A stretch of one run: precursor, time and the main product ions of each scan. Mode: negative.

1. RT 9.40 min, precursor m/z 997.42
997.42 100
126.91 64

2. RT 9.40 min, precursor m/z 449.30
363.18 100
433.26 55
434.27 26
365.19 18
433.29 18

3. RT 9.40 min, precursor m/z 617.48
602.46 100
363.19 76
617.48 55
531.37 51
364.19 45
532.38 30
601.46 30
126.91 22
126.90 18
116.93 16

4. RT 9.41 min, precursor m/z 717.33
589.42 100
312.29 56
126.90 54
590.42 42
591.42 24
241.22 24
553.42 21
255.20 16

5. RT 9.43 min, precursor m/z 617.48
363.19 100
531.37 82
601.45 73
602.45 46
617.48 46
364.19 40
532.38 35
284.27 24

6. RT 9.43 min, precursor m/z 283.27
283.26 100
150.12 11
283.09 10

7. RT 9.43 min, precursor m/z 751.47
751.47 100
126.91 20
269.25 11

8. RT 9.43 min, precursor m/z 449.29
433.26 100
363.19 92
364.19 63
405.29 29
434.26 23

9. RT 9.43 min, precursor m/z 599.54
269.25 100
126.91 18
270.25 14
534.36 3
533.36 3

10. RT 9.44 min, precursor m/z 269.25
269.25 100
268.79 2

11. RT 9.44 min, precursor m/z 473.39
473.39 100
219.09 22

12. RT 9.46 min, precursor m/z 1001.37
1001.37 100
126.91 15
1001.33 11
999.44 9
1001.28 7
873.46 6

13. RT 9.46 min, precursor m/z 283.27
283.26 100
282.25 66

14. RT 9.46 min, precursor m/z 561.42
561.42 100
333.21 42
255.23 41
126.91 37
227.20 23
319.19 20
334.21 19
229.18 17
559.40 17
241.22 13
225.19 12
425.12 12
228.20 11
319.20 11

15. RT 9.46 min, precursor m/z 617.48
363.19 100
601.45 95
531.37 93
532.38 65
126.90 35
364.19 24
533.37 21
617.48 21

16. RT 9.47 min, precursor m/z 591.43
257.21 100
591.43 22
258.21 13
161.10 12
533.36 10
333.20 7
211.21 6
218.42 6
536.36 6
256.23 5

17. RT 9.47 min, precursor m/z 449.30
363.18 100
433.26 41
364.19 36
434.26 30
405.28 17
387.27 17
285.19 15
159.06 13

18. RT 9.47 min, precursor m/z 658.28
126.90 100

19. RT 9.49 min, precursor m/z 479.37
420.30 100

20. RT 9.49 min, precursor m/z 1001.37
1001.37 100
126.90 20
591.42 6

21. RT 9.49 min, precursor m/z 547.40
213.19 100
547.40 86
227.20 63
319.20 25
333.21 24
172.84 17
239.63 10
214.19 8
547.43 8
228.20 7

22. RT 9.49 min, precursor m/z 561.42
561.42 100
333.21 61
319.20 50
241.22 39
239.20 36
227.20 35
334.21 31
126.90 30
225.19 26
320.20 25
255.24 21
225.18 21
559.40 17
333.20 15
225.20 14
226.19 13
561.45 12
116.92 11

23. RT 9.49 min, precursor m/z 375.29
358.81 100

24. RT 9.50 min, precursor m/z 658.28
126.90 100
611.33 34

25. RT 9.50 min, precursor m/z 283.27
283.27 100
282.25 78

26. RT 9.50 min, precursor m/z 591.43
257.21 100
591.43 81
349.21 25
258.21 23
161.10 20
533.35 19
333.21 16
241.22 9
243.19 9
116.93 9
126.90 8
220.09 8

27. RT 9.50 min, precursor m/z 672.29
126.90 100
284.26 87
282.28 79

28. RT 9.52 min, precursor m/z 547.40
213.19 100
547.40 96
227.20 94
319.20 20
172.84 15
228.21 15
214.19 12
333.20 10
333.21 7
334.21 7
241.22 5
489.40 5

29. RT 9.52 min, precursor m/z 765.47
765.48 100
529.26 14
763.47 8
126.91 8
301.22 7
700.54 7
511.24 5
144.96 5
253.21 5
530.26 5

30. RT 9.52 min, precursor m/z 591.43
591.43 100
349.21 33
257.21 23
241.22 13
350.21 13
533.35 8
258.22 7
126.90 6
161.10 5

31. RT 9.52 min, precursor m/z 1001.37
1001.37 100
126.91 29
874.46 6

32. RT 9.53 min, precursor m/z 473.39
473.39 100
457.35 39

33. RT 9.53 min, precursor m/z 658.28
126.91 100
116.93 27
255.23 25

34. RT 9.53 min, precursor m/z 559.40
239.20 100
559.40 95
225.19 84
333.21 67
126.90 27
227.20 25
240.20 25
226.19 23
559.43 18
319.19 18
320.20 15
501.41 14

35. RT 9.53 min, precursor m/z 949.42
949.42 100
126.91 64
821.51 20
619.49 12
618.49 9

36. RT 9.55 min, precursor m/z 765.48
765.48 100
529.26 1

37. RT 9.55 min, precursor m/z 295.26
295.26 100

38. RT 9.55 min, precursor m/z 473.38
473.38 100
473.39 85
219.09 47

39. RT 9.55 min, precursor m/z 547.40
227.20 100
547.40 75
213.19 31
319.20 28
319.19 24
228.21 15
126.90 10
333.20 10
214.19 9
172.84 8
320.19 7

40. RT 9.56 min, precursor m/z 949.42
949.42 100
126.91 48
329.29 15
617.47 15
786.66 12

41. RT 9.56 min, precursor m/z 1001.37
1001.37 100
126.90 20
999.44 6
873.47 6

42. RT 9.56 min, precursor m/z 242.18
226.15 100
112.98 84
242.17 70
225.15 57

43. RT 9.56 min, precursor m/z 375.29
126.91 100

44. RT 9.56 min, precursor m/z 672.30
284.26 100
282.28 54
508.27 31
449.25 31
534.36 28

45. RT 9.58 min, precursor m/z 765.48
765.48 100
225.01 1

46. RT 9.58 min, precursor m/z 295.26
295.27 100
222.16 3

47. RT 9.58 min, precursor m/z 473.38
473.38 100
387.27 40
220.09 26

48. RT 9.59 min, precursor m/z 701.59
641.57 100
312.29 45
642.57 44
643.58 19
516.29 9
456.26 8
476.27 7

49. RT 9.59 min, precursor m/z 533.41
473.39 100
474.39 34
126.90 11
475.39 5
457.36 3

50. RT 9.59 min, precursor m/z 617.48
531.37 100
601.45 94
363.19 80
602.45 51
532.37 46
617.49 35
364.19 25
617.44 22
537.73 19
603.45 19
126.91 16

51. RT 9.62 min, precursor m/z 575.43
575.43 100
333.21 69
241.22 39
239.20 22
334.21 21
240.20 11
321.17 10
126.91 10
334.22 8
389.65 8
573.42 7
227.20 7
242.22 7
235.17 5

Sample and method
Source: Asparagopsis taxiformis
Instrument: Bruker timsTOF
Material: gametophyte thalli
Time: Winter
Sampling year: 2023
This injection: site: Shikmona; sample source: sample
Dataset: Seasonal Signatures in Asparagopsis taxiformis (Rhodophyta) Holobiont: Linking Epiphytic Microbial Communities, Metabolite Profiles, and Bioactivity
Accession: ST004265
